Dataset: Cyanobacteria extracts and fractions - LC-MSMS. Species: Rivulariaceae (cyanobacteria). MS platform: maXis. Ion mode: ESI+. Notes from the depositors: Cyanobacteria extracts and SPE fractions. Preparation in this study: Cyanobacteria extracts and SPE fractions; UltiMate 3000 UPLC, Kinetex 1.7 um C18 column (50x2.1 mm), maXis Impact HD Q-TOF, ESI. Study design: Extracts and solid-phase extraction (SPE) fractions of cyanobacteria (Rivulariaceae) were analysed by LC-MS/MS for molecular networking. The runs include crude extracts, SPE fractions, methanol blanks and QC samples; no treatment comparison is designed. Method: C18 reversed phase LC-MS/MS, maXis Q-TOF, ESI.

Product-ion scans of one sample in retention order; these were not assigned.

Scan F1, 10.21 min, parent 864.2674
{"mass_to_charge": [237.063, 238.065, 284.996, 299.049, 355.061, 356.061, 357.059, 359.019, 371.092, 429.083],
 "relInt": [606, 163, 173, 330, 1000, 341, 175, 305, 317, 222]}

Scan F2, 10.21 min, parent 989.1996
{"mass_to_charge": [167.031, 239.080, 299.052, 355.064, 356.059, 357.059, 489.056, 490.053, 550.014, 989.199],
 "relInt": [23, 19, 19, 43, 24, 17, 22, 19, 18, 1000]}

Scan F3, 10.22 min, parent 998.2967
{"mass_to_charge": [299.050, 355.061, 356.062, 357.059, 359.020, 371.093, 372.093, 429.083, 430.083, 445.114],
 "relInt": [311, 1000, 327, 214, 349, 590, 194, 372, 156, 210]}

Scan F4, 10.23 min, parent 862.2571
{"mass_to_charge": [223.046, 237.063, 281.038, 284.997, 299.050, 355.061, 356.061, 359.018, 371.093, 429.083],
 "relInt": [176, 507, 142, 209, 426, 1000, 294, 340, 376, 246]}

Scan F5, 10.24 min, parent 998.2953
{"mass_to_charge": [299.049, 355.061, 356.061, 357.059, 359.019, 371.092, 372.093, 429.082, 430.082, 445.113],
 "relInt": [298, 1000, 324, 196, 344, 489, 208, 384, 161, 188]}

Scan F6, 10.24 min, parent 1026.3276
{"mass_to_charge": [239.079, 299.048, 355.061, 429.083, 467.099, 541.119, 542.120, 543.120, 615.139, 616.143],
 "relInt": [171, 269, 328, 181, 320, 1000, 614, 379, 321, 157]}

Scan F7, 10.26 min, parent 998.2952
{"mass_to_charge": [299.049, 355.060, 356.061, 357.059, 359.019, 371.092, 372.094, 429.083, 430.083, 445.114],
 "relInt": [315, 1000, 339, 186, 353, 515, 175, 352, 153, 175]}

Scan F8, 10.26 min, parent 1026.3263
{"mass_to_charge": [239.077, 299.050, 355.062, 429.082, 467.097, 507.091, 541.118, 542.117, 543.117, 615.137],
 "relInt": [158, 139, 244, 137, 224, 299, 1000, 432, 315, 281]}

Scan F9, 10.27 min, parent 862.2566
{"mass_to_charge": [223.044, 237.063, 284.997, 299.048, 355.060, 356.060, 359.016, 371.090, 372.093, 429.086],
 "relInt": [292, 768, 303, 462, 1000, 693, 336, 415, 224, 297]}

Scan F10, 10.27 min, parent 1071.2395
{"mass_to_charge": [467.097, 507.091, 541.118, 542.119, 543.116, 615.139, 1003.251, 1004.251, 1005.252, 1006.249],
 "relInt": [268, 372, 1000, 479, 290, 281, 766, 735, 616, 324]}

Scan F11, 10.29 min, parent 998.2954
{"mass_to_charge": [223.046, 299.049, 355.061, 356.061, 357.059, 359.019, 371.092, 372.093, 429.083, 445.115],
 "relInt": [148, 315, 1000, 324, 204, 363, 474, 165, 376, 181]}

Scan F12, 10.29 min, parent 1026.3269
{"mass_to_charge": [299.050, 355.060, 429.082, 467.098, 507.092, 541.119, 542.120, 543.115, 615.137, 616.142],
 "relInt": [258, 235, 195, 262, 298, 1000, 503, 249, 259, 158]}

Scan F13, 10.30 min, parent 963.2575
{"mass_to_charge": [149.019, 167.032, 225.025, 239.079, 281.037, 299.049, 355.060, 359.019, 415.031, 429.083],
 "relInt": [288, 281, 337, 606, 338, 1000, 789, 760, 285, 392]}

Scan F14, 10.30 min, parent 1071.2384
{"mass_to_charge": [467.096, 507.091, 541.119, 542.118, 543.116, 615.139, 1003.252, 1004.250, 1005.249, 1006.248],
 "relInt": [221, 367, 1000, 469, 275, 252, 746, 709, 616, 331]}

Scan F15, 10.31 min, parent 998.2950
{"mass_to_charge": [223.045, 299.049, 355.060, 356.061, 357.058, 359.020, 371.092, 372.094, 429.082, 445.114],
 "relInt": [136, 315, 1000, 321, 191, 320, 427, 167, 322, 163]}

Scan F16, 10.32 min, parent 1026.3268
{"mass_to_charge": [299.048, 355.062, 467.097, 468.095, 507.087, 541.118, 542.115, 543.118, 615.138, 616.141],
 "relInt": [193, 358, 317, 209, 255, 1000, 434, 257, 320, 178]}

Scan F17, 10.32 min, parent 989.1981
{"mass_to_charge": [299.048, 300.048, 355.058, 356.065, 357.059, 371.090, 415.028, 491.047, 564.075, 989.197],
 "relInt": [32, 21, 53, 24, 29, 18, 24, 21, 19, 1000]}

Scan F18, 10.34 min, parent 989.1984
{"mass_to_charge": [240.078, 284.997, 299.050, 355.059, 356.061, 357.057, 415.029, 476.995, 490.050, 989.196],
 "relInt": [21, 21, 24, 41, 27, 37, 24, 22, 27, 1000]}

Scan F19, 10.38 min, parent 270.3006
{"mass_to_charge": [184.185, 186.201, 187.203, 226.235, 270.301],
 "relInt": [50, 456, 35, 132, 1000]}

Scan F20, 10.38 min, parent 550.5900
{"mass_to_charge": [73.013, 242.233, 355.058, 550.591],
 "relInt": [21, 37, 20, 1000]}

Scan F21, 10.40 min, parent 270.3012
{"mass_to_charge": [186.201, 187.204, 226.236, 256.247, 270.301],
 "relInt": [391, 63, 193, 60, 1000]}

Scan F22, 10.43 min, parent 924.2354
{"mass_to_charge": [237.061, 299.049, 355.060, 356.060, 359.017, 371.059, 371.092, 415.032, 429.082, 519.099],
 "relInt": [219, 514, 1000, 270, 316, 242, 313, 232, 309, 252]}

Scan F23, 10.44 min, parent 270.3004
{"mass_to_charge": [71.052, 85.067, 186.200, 226.235, 270.302],
 "relInt": [40, 49, 446, 197, 1000]}

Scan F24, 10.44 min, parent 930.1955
{"mass_to_charge": [149.019, 163.037, 299.051, 341.007, 355.059, 356.062, 357.058, 359.021, 431.080, 930.198],
 "relInt": [50, 50, 52, 61, 64, 50, 69, 60, 64, 1000]}

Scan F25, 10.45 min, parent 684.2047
{"mass_to_charge": [221.067, 225.025, 239.078, 299.048, 341.007, 355.059, 359.019, 360.019, 429.082, 430.083],
 "relInt": [277, 324, 484, 198, 362, 643, 1000, 382, 554, 305]}

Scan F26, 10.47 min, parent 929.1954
{"mass_to_charge": [225.025, 237.064, 299.048, 355.063, 356.060, 357.060, 359.020, 361.018, 519.101, 929.195],
 "relInt": [60, 43, 94, 114, 92, 100, 71, 66, 43, 1000]}

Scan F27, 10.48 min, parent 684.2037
{"mass_to_charge": [225.025, 239.078, 284.997, 299.049, 341.008, 355.060, 359.019, 360.020, 429.082, 430.083],
 "relInt": [336, 440, 260, 276, 422, 574, 1000, 321, 698, 288]}

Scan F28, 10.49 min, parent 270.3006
{"mass_to_charge": [83.052, 186.199, 226.235, 270.300],
 "relInt": [34, 259, 141, 1000]}

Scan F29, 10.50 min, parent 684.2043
{"mass_to_charge": [221.066, 225.025, 239.078, 299.049, 341.008, 355.060, 359.019, 360.020, 429.083, 430.082],
 "relInt": [243, 332, 406, 285, 389, 655, 1000, 325, 616, 282]}

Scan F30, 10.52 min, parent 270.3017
{"mass_to_charge": [69.033, 171.046, 186.199, 187.204, 204.042, 226.235, 227.238, 268.249, 270.301],
 "relInt": [66, 43, 484, 83, 43, 130, 47, 87, 1000]}

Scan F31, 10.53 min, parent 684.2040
{"mass_to_charge": [221.067, 225.025, 239.078, 299.049, 341.008, 355.060, 359.019, 360.019, 429.082, 430.084],
 "relInt": [241, 337, 442, 262, 362, 591, 1000, 345, 573, 250]}

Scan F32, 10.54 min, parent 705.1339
{"mass_to_charge": [284.990, 299.045, 355.062, 375.073, 495.279, 551.324, 607.392, 663.460, 664.458, 705.131],
 "relInt": [53, 117, 64, 54, 101, 64, 110, 69, 56, 1000]}

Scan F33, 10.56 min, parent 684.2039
{"mass_to_charge": [225.025, 239.078, 284.996, 299.049, 341.008, 355.060, 359.019, 360.020, 429.082, 430.083],
 "relInt": [368, 489, 249, 273, 399, 625, 1000, 364, 688, 268]}

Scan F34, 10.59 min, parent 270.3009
{"mass_to_charge": [102.097, 148.064, 184.187, 186.200, 187.202, 226.235, 227.119, 227.236, 270.299],
 "relInt": [93, 47, 84, 204, 66, 192, 34, 33, 1000]}

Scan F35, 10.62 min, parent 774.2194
{"mass_to_charge": [167.032, 237.062, 238.064, 281.037, 299.049, 355.060, 359.023, 415.029, 429.083, 503.103],
 "relInt": [307, 952, 266, 407, 1000, 628, 494, 354, 503, 312]}

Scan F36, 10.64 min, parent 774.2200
{"mass_to_charge": [237.062, 238.063, 239.075, 281.038, 299.049, 355.060, 359.020, 415.030, 429.082, 503.104],
 "relInt": [1000, 244, 245, 321, 681, 323, 361, 322, 294, 268]}

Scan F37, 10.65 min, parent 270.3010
{"mass_to_charge": [83.051, 156.152, 184.184, 186.201, 187.202, 226.234, 254.231, 268.246, 270.301],
 "relInt": [60, 33, 46, 358, 54, 143, 40, 33, 1000]}

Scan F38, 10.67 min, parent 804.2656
{"mass_to_charge": [237.062, 238.063, 239.061, 311.085],
 "relInt": [1000, 228, 105, 84]}

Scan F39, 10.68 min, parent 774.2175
{"mass_to_charge": [237.063, 238.062, 239.061, 281.036, 299.049, 341.008, 355.059, 356.059, 359.021, 415.033],
 "relInt": [1000, 169, 111, 96, 348, 95, 257, 97, 200, 152]}

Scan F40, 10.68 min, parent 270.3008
{"mass_to_charge": [83.052, 97.069, 102.097, 132.027, 184.181, 186.200, 187.205, 226.235, 227.240, 270.301],
 "relInt": [37, 59, 79, 41, 50, 269, 60, 243, 70, 1000]}

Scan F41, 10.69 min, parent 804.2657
{"mass_to_charge": [237.062, 238.064, 239.061, 311.086],
 "relInt": [1000, 245, 120, 72]}

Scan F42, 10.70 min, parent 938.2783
{"mass_to_charge": [237.062, 299.048, 355.061, 356.063, 357.058, 359.018, 371.092, 372.093, 429.084, 430.084],
 "relInt": [607, 334, 1000, 372, 206, 438, 523, 178, 484, 230]}

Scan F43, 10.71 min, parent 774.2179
{"mass_to_charge": [237.062, 238.063, 299.048, 300.052, 355.059, 359.018, 360.022, 415.029, 429.082, 503.105],
 "relInt": [1000, 194, 345, 124, 177, 208, 114, 129, 145, 153]}

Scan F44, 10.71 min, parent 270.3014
{"mass_to_charge": [102.095, 156.153, 186.200, 187.203, 226.235, 227.236, 270.301],
 "relInt": [62, 31, 441, 36, 195, 41, 1000]}

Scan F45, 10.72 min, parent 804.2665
{"mass_to_charge": [237.063, 238.063, 239.060, 311.086],
 "relInt": [1000, 208, 115, 74]}

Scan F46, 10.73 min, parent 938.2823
{"mass_to_charge": [237.063, 238.062, 299.050, 355.060, 356.061, 357.060, 359.019, 371.093, 429.083, 445.115],
 "relInt": [582, 154, 283, 1000, 315, 191, 331, 453, 351, 175]}

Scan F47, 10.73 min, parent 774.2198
{"mass_to_charge": [237.062, 238.066, 239.074, 281.039, 299.049, 355.058, 359.021, 415.029, 429.081, 503.101],
 "relInt": [1000, 174, 176, 184, 431, 254, 216, 181, 231, 179]}

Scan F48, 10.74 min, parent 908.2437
{"mass_to_charge": [223.045, 299.050, 355.061, 356.061, 357.058, 359.018, 371.093, 372.092, 429.083, 445.112],
 "relInt": [265, 415, 1000, 366, 209, 296, 508, 185, 324, 163]}

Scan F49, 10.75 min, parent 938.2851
{"mass_to_charge": [237.063, 284.997, 299.050, 355.061, 356.061, 357.059, 359.019, 371.093, 429.083, 430.084],
 "relInt": [586, 151, 314, 1000, 328, 219, 344, 387, 359, 151]}

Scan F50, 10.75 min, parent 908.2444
{"mass_to_charge": [223.046, 284.998, 299.051, 355.060, 356.061, 357.058, 359.019, 371.093, 372.094, 429.082],
 "relInt": [292, 140, 390, 1000, 291, 182, 295, 422, 159, 277]}

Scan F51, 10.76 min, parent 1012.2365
{"mass_to_charge": [447.086, 448.086, 541.118, 542.120, 543.119, 943.247, 944.249, 945.245, 946.246, 947.243],
 "relInt": [488, 177, 419, 196, 171, 1000, 792, 782, 440, 208]}

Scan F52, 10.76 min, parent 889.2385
{"mass_to_charge": [221.067, 225.024, 239.079, 299.049, 341.009, 355.061, 356.061, 359.019, 429.082, 430.085],
 "relInt": [326, 292, 569, 520, 259, 1000, 290, 860, 586, 271]}

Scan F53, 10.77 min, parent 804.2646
{"mass_to_charge": [237.063, 238.062, 239.062, 311.081, 312.082, 802.575],
 "relInt": [1000, 439, 198, 58, 60, 47]}

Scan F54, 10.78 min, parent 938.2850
{"mass_to_charge": [237.062, 284.996, 299.049, 355.060, 356.060, 357.059, 359.019, 371.092, 372.094, 429.083],
 "relInt": [604, 151, 329, 1000, 320, 208, 367, 368, 152, 364]}

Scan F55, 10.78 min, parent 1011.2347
{"mass_to_charge": [447.086, 448.085, 541.119, 542.120, 543.118, 943.247, 944.249, 945.246, 946.245, 947.243],
 "relInt": [614, 224, 457, 207, 165, 1000, 961, 750, 349, 194]}

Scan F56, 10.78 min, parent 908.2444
{"mass_to_charge": [223.046, 299.049, 355.061, 356.061, 357.058, 359.019, 371.093, 372.094, 429.083, 445.114],
 "relInt": [199, 385, 1000, 358, 180, 229, 425, 163, 246, 153]}

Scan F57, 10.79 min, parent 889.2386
{"mass_to_charge": [221.066, 225.024, 239.079, 299.048, 355.060, 356.061, 359.019, 360.020, 429.083, 430.083],
 "relInt": [297, 349, 570, 681, 1000, 376, 840, 296, 647, 299]}

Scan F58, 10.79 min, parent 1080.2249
{"mass_to_charge": [943.246, 944.250, 945.248, 946.246, 947.243, 948.242],
 "relInt": [1000, 828, 657, 338, 165, 80]}

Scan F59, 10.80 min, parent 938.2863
{"mass_to_charge": [237.062, 299.049, 355.060, 356.061, 357.059, 359.020, 371.092, 429.082, 430.082, 445.113],
 "relInt": [615, 329, 1000, 377, 194, 357, 380, 357, 159, 151]}

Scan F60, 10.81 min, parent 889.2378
{"mass_to_charge": [221.066, 225.025, 239.078, 299.049, 341.007, 355.060, 356.061, 359.019, 360.019, 429.082],
 "relInt": [315, 329, 504, 500, 283, 1000, 326, 713, 263, 664]}

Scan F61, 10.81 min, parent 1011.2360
{"mass_to_charge": [447.085, 448.087, 521.105, 541.118, 542.120, 943.245, 944.249, 945.244, 946.243, 947.242],
 "relInt": [524, 194, 161, 418, 225, 1000, 946, 732, 385, 156]}

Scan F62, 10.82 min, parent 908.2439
{"mass_to_charge": [223.045, 284.997, 297.070, 299.051, 341.008, 355.061, 356.060, 359.020, 371.093, 429.081],
 "relInt": [224, 145, 172, 374, 144, 1000, 353, 282, 366, 311]}

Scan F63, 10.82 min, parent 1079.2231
{"mass_to_charge": [357.060, 943.246, 944.246, 945.246, 946.246, 947.238, 948.243, 1077.260],
 "relInt": [50, 1000, 896, 754, 405, 178, 65, 45]}

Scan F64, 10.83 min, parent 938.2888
{"mass_to_charge": [237.062, 238.064, 299.049, 355.060, 356.061, 357.059, 359.019, 371.092, 429.082, 430.083],
 "relInt": [626, 147, 326, 1000, 327, 185, 357, 409, 372, 148]}

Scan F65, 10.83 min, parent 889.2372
{"mass_to_charge": [221.066, 225.025, 239.078, 299.049, 341.006, 355.061, 356.060, 359.019, 429.082, 430.084],
 "relInt": [271, 311, 623, 579, 319, 1000, 404, 846, 690, 289]}

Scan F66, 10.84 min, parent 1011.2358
{"mass_to_charge": [447.085, 448.087, 521.107, 541.120, 542.120, 943.247, 944.247, 945.245, 946.246, 947.245],
 "relInt": [510, 182, 139, 385, 212, 1000, 938, 722, 366, 138]}

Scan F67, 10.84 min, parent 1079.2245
{"mass_to_charge": [355.057, 356.064, 357.060, 358.060, 943.249, 944.245, 945.248, 946.244, 947.250, 1077.269],
 "relInt": [215, 152, 177, 162, 967, 1000, 720, 370, 170, 191]}

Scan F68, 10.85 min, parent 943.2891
{"mass_to_charge": [237.062, 238.064, 299.049, 355.060, 356.060, 357.059, 359.018, 371.092, 372.093, 429.083],
 "relInt": [723, 290, 378, 1000, 654, 575, 413, 307, 281, 276]}

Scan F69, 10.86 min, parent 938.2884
{"mass_to_charge": [237.063, 238.063, 284.997, 299.049, 355.061, 356.062, 357.058, 359.019, 371.093, 429.083],
 "relInt": [640, 139, 148, 309, 1000, 281, 187, 365, 314, 295]}

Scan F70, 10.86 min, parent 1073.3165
{"mass_to_charge": [299.048, 355.060, 356.061, 357.058, 359.019, 371.092, 372.093, 429.082, 430.083, 445.114],
 "relInt": [271, 1000, 305, 148, 252, 497, 167, 360, 181, 196]}

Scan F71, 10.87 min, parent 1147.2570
{"mass_to_charge": [467.097, 541.120, 542.120, 543.117, 581.110, 615.138, 1077.269, 1078.270, 1079.269, 1080.275],
 "relInt": [261, 1000, 495, 294, 391, 346, 758, 677, 608, 479]}

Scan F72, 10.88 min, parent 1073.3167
{"mass_to_charge": [299.049, 355.060, 356.062, 357.059, 359.020, 371.093, 372.095, 429.083, 430.084, 445.114],
 "relInt": [281, 1000, 292, 183, 262, 458, 178, 370, 155, 188]}

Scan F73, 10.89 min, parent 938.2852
{"mass_to_charge": [237.063, 299.050, 355.060, 356.060, 357.061, 359.019, 371.094, 429.082, 430.085, 445.114],
 "relInt": [534, 264, 1000, 342, 264, 355, 316, 390, 173, 167]}

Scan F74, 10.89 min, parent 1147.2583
{"mass_to_charge": [467.097, 541.118, 542.118, 543.116, 581.112, 615.141, 1077.267, 1078.272, 1079.270, 1080.272],
 "relInt": [243, 1000, 410, 331, 341, 361, 591, 622, 599, 371]}

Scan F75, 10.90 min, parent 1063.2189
{"mass_to_charge": [167.036, 299.042, 355.058, 359.018, 360.026, 371.089, 431.076, 565.063, 581.100, 1063.218],
 "relInt": [39, 29, 24, 23, 19, 22, 21, 20, 19, 1000]}

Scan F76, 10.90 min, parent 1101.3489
{"mass_to_charge": [299.050, 355.060, 357.059, 467.093, 541.119, 542.122, 543.117, 581.110, 615.135, 616.135],
 "relInt": [161, 168, 164, 154, 1000, 521, 263, 215, 339, 206]}

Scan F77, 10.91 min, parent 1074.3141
{"mass_to_charge": [284.997, 299.049, 355.061, 356.061, 357.059, 359.019, 371.092, 372.093, 429.083, 445.114],
 "relInt": [138, 314, 1000, 339, 198, 310, 499, 157, 337, 169]}

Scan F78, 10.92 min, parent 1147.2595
{"mass_to_charge": [541.119, 542.119, 543.116, 581.111, 615.138, 1077.271, 1078.270, 1079.267, 1080.269, 1081.268],
 "relInt": [1000, 541, 396, 358, 391, 679, 806, 750, 416, 275]}

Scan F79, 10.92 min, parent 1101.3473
{"mass_to_charge": [299.048, 355.061, 467.098, 541.117, 542.120, 543.119, 581.110, 615.136, 616.139, 617.138],
 "relInt": [147, 155, 371, 1000, 480, 293, 192, 254, 117, 130]}

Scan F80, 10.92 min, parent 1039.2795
{"mass_to_charge": [149.020, 221.066, 225.025, 239.079, 281.037, 299.050, 355.060, 356.061, 359.020, 429.083],
 "relInt": [218, 242, 276, 520, 254, 631, 1000, 344, 390, 336]}

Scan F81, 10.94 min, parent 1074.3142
{"mass_to_charge": [299.049, 355.060, 356.061, 357.059, 359.020, 371.092, 372.093, 429.082, 430.084, 445.114],
 "relInt": [270, 1000, 313, 195, 311, 489, 166, 374, 152, 198]}

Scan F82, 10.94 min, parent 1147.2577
{"mass_to_charge": [541.119, 542.121, 543.118, 581.111, 615.141, 1077.269, 1078.270, 1079.270, 1080.270, 1081.272],
 "relInt": [1000, 454, 281, 368, 345, 768, 721, 656, 422, 263]}

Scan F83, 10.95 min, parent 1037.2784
{"mass_to_charge": [221.066, 225.024, 239.078, 281.038, 299.049, 355.061, 356.060, 359.018, 415.030, 429.083],
 "relInt": [240, 286, 556, 248, 664, 1000, 263, 366, 262, 383]}

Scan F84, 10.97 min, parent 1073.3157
{"mass_to_charge": [299.049, 355.060, 356.061, 357.057, 359.020, 371.092, 372.094, 429.083, 430.083, 445.116],
 "relInt": [349, 1000, 363, 208, 377, 491, 151, 346, 134, 136]}

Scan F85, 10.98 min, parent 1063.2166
{"mass_to_charge": [149.020, 222.069, 284.997, 299.047, 355.063, 417.027, 429.082, 474.997, 490.052, 1063.218],
 "relInt": [29, 29, 28, 40, 76, 34, 31, 28, 31, 1000]}

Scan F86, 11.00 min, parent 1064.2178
{"mass_to_charge": [167.030, 299.046, 355.064, 357.062, 371.095, 415.021, 416.033, 489.044, 491.045, 1064.220],
 "relInt": [22, 34, 58, 43, 25, 30, 35, 34, 23, 1000]}

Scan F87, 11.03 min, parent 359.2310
{"mass_to_charge": [87.988, 356.277, 359.232],
 "relInt": [60, 55, 1000]}

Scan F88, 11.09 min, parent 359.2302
{"mass_to_charge": [87.991, 90.943, 177.067, 359.231],
 "relInt": [40, 103, 71, 1000]}

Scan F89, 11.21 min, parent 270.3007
{"mass_to_charge": [85.066, 102.096, 132.968, 184.186, 186.200, 226.236, 227.235, 254.236, 270.301],
 "relInt": [32, 32, 40, 101, 258, 253, 51, 30, 1000]}

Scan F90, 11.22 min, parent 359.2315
{"mass_to_charge": [90.943, 158.940, 357.194, 359.229],
 "relInt": [135, 76, 43, 1000]}

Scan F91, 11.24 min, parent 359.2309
{"mass_to_charge": [90.943, 177.067, 359.231],
 "relInt": [96, 55, 1000]}

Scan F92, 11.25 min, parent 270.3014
{"mass_to_charge": [83.049, 111.087, 142.131, 184.184, 186.200, 187.202, 226.235, 230.131, 270.301],
 "relInt": [41, 40, 48, 46, 357, 47, 342, 37, 1000]}

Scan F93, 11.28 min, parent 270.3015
{"mass_to_charge": [102.096, 156.156, 158.165, 186.201, 226.237, 227.239, 230.123, 268.250, 270.301],
 "relInt": [99, 55, 41, 417, 172, 37, 38, 41, 1000]}

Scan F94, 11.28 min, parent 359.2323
{"mass_to_charge": [90.942, 359.231],
 "relInt": [172, 1000]}

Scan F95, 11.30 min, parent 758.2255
{"mass_to_charge": [149.020, 225.026, 239.078, 281.038, 299.049, 300.049, 355.060, 359.020, 415.029, 429.082],
 "relInt": [250, 275, 436, 433, 1000, 332, 410, 644, 360, 317]}

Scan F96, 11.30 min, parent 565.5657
{"mass_to_charge": [158.940, 226.934, 281.281, 282.266, 283.269, 299.295, 309.314, 310.299, 311.302, 327.325],
 "relInt": [69, 160, 162, 1000, 173, 203, 159, 916, 201, 209]}

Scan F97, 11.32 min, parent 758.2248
{"mass_to_charge": [149.019, 167.032, 239.078, 281.037, 299.049, 300.049, 355.061, 359.019, 415.030, 429.083],
 "relInt": [275, 302, 411, 373, 1000, 284, 447, 608, 395, 336]}

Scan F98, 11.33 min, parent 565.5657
{"mass_to_charge": [158.940, 226.934, 281.280, 282.265, 283.269, 299.292, 309.315, 310.299, 311.303, 327.325],
 "relInt": [116, 106, 164, 844, 193, 264, 173, 1000, 165, 227]}

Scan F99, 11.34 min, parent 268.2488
{"mass_to_charge": [156.148, 184.180, 186.201, 226.235, 227.241, 268.250],
 "relInt": [86, 98, 326, 1000, 91, 147]}

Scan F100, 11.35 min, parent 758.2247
{"mass_to_charge": [167.032, 225.025, 239.078, 281.037, 299.049, 300.049, 355.060, 359.020, 415.031, 429.083],
 "relInt": [241, 243, 327, 383, 1000, 311, 361, 495, 358, 332]}
